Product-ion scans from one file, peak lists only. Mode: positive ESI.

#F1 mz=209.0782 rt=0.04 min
m/z:
79.055; 81.071; 84.960; 95.086; 107.086; 109.101; 121.102; 135.081; 149.012; 149.096; 149.133; 151.076; 163.112; 209.079
relative abundance:
5; 7; 9; 4; 5; 5; 5; 7; 5; 10; 7; 5; 5; 100

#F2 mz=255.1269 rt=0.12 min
m/z:
56.966; 57.071; 84.960; 92.987; 123.042; 133.065; 143.877; 159.081; 193.865; 195.139; 227.059; 231.012; 237.117; 255.127
relative abundance:
27; 3; 5; 3; 3; 3; 2; 11; 2; 7; 4; 3; 8; 100

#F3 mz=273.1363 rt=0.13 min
m/z:
57.074; 84.960; 106.931; 147.839; 157.088; 199.908; 255.127; 255.174; 259.085; 273.137
relative abundance:
4; 7; 4; 6; 4; 4; 32; 7; 5; 100

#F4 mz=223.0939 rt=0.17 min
m/z:
53.990; 56.966; 64.901; 84.960; 95.086; 97.065; 120.131; 136.176; 147.158; 186.787; 223.094
relative abundance:
6; 10; 6; 10; 11; 10; 6; 7; 7; 9; 100

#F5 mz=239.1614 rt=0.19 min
m/z:
55.986; 56.897; 56.965; 57.051; 69.979; 84.960; 89.108; 102.984; 110.918; 146.884; 177.970; 207.100; 239.162
relative abundance:
2; 2; 2; 2; 2; 12; 3; 3; 3; 3; 3; 3; 100

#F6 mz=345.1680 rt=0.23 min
m/z:
93.032; 123.042; 136.050; 197.079; 205.083; 214.187; 241.014; 251.275; 288.860; 322.386; 345.168
relative abundance:
8; 17; 9; 16; 8; 7; 8; 7; 7; 6; 100

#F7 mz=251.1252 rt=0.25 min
m/z:
75.931; 84.960; 89.990; 91.096; 168.158; 193.084; 205.122; 233.154; 237.755; 251.126
relative abundance:
6; 16; 6; 7; 7; 13; 8; 9; 7; 100

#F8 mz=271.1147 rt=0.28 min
m/z:
57.071; 67.006; 71.086; 75.981; 84.960; 108.007; 123.042; 197.079; 258.729; 260.934; 271.115
relative abundance:
38; 28; 27; 25; 56; 28; 50; 95; 32; 49; 100

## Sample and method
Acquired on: Q Exactive
Preparation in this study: Chemical standards in plate wells, analysed by LC-MS/MS on a Q Exactive.
Study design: Chemical standards on a plate were run to build reference MS/MS spectra for a GNPS library using the MSMS-Chooser workflow. These are re-run samples from plate 2 after an instrument repair. There is no biological comparison.
Sample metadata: method: Q Exactive, re-run after instrument repair; run type: standard; material: chemical standards (plate 2)
Study: MSMS-Chooser - GNPS00002 CORRECT
MassIVE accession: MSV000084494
